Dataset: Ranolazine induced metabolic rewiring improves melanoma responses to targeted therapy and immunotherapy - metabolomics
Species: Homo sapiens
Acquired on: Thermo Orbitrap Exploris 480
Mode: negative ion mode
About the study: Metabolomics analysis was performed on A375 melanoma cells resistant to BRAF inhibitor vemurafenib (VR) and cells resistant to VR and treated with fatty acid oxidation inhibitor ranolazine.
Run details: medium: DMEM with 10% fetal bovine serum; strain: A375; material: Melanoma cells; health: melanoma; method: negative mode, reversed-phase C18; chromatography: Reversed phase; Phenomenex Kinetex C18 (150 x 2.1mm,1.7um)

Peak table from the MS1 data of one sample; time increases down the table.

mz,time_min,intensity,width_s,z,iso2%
165.056,1.81,7.9e4,3,-,-
399.202,1.81,7.7e4,3,-,-
405.177,1.81,7.3e4,9,-,-
249.032,1.81,6.7e4,1,-,-
457.208,1.81,6.7e4,2,-,-
339.145,1.81,6.6e4,4,-,-
413.182,1.81,6.4e4,3,-,-
427.198,1.81,6.2e4,2,-,-
517.229,1.81,5.7e4,1,-,-
413.218,1.81,5.7e4,4,-,-
487.219,1.81,5.4e4,4,-,-
364.125,1.81,5.4e4,2,-,-
397.187,1.81,5.3e4,2,-,-
173.118,1.81,5.6e5,3,1,-
227.129,1.81,4.1e5,4,1,-
217.108,1.81,3.9e5,3,1,-
329.124,1.81,3.7e5,2,1,-
315.109,1.81,3.7e5,2,1,-
255.124,1.81,3.4e5,3,1,-
241.072,1.81,3.2e5,1,2,-
243.160,1.81,2.5e5,2,-,-
285.134,1.81,2.5e5,10,-,-
244.985,1.81,1.9e5,2,-,-
231.087,1.81,1.8e5,4,-,-
239.129,1.81,1.8e5,7,-,-
285.171,1.81,1.7e5,2,-,-
242.911,1.81,1.6e5,2,-,-
333.119,1.81,1.4e5,2,-,-
219.088,1.81,1.3e5,4,-,-
224.057,1.81,1.1e5,2,-,-
329.197,1.81,1.1e5,2,-,-
287.187,1.81,1.1e5,2,-,-
443.229,1.81,8.5e4,2,-,-
234.064,1.81,7.9e4,1,-,-
247.072,1.81,7.7e4,1,-,-
461.167,1.81,7.4e4,1,-,-
211.061,1.81,7.3e4,5,-,-
180.989,1.81,6.9e4,1,-,-
203.092,1.81,6.8e4,9,-,-
459.224,1.81,6.7e4,3,-,-
169.123,1.81,6.7e4,4,-,-
179.071,1.81,6.6e4,2,-,-
339.181,1.81,6.6e4,5,-,-
531.245,1.81,6.0e4,2,-,-
473.239,1.81,5.7e4,1,-,-
129.056,1.82,3.7e5,19,-,-
214.145,1.82,3.3e5,1,-,-
240.914,1.82,2.4e5,2,-,-
263.114,1.82,1.5e5,2,-,-
236.096,1.82,1.3e5,1,-,-
159.066,1.82,1.3e5,4,-,-
193.090,1.82,1.1e5,2,-,-
323.090,1.82,9.9e4,2,-,-
277.129,1.82,9.6e4,7,-,-
163.077,1.82,8.6e4,3,-,-
128.035,1.82,8.3e4,68,-,-
78.919,1.82,7.3e4,10,-,-
197.020,1.82,7.2e4,1,-,-
408.151,1.82,6.6e4,2,-,-
183.139,1.82,6.4e4,4,-,-
373.223,1.82,5.9e4,4,-,-
142.051,1.82,5.2e4,5,-,-
417.213,1.82,2.6e5,2,1,-
127.040,1.82,2.5e5,4,-,-
249.078,1.82,2.1e5,2,2,-
101.061,1.82,2.0e5,15,-,-
283.155,1.82,1.7e5,8,-,-
113.024,1.82,1.7e5,6,-,-
161.064,1.82,1.2e5,4,-,-
247.082,1.82,1.1e5,2,-,-
99.009,1.82,1.1e5,15,-,-
103.040,1.82,1.0e5,32,-,-
350.109,1.82,9.9e4,2,-,-
519.150,1.82,7.9e4,1,-,-
297.171,1.82,7.8e4,5,-,-
294.982,1.82,7.1e4,1,-,-
369.192,1.82,6.8e4,4,-,-
237.077,1.82,6.7e4,4,-,-
227.041,1.82,6.6e4,2,-,-
191.056,1.82,5.8e4,6,-,-
159.085,1.82,5.8e4,1,-,-
259.082,1.82,5.4e4,7,-,-
483.152,1.82,5.0e4,1,-,-
345.156,1.83,6.3e5,4,1,-
301.166,1.83,4.8e5,2,1,-
287.114,1.83,4.7e5,3,1,-
207.106,1.83,3.6e5,1,-,-
497.168,1.83,2.4e5,2,-,-
487.650,1.83,1.5e5,2,2,-
168.103,1.83,1.2e5,2,-,-
497.225,1.83,1.1e5,2,-,-
230.986,1.83,7.4e4,2,-,-
183.066,1.83,7.1e4,9,-,-
209.112,1.83,6.3e4,4,-,-
241.056,1.83,5.9e4,2,-,-
251.096,1.83,5.8e4,1,-,-
425.203,1.83,5.2e4,2,-,-
391.234,1.83,5.1e4,1,-,-
245.139,1.83,3.4e5,3,1,-
289.166,1.83,1.6e5,3,-,-
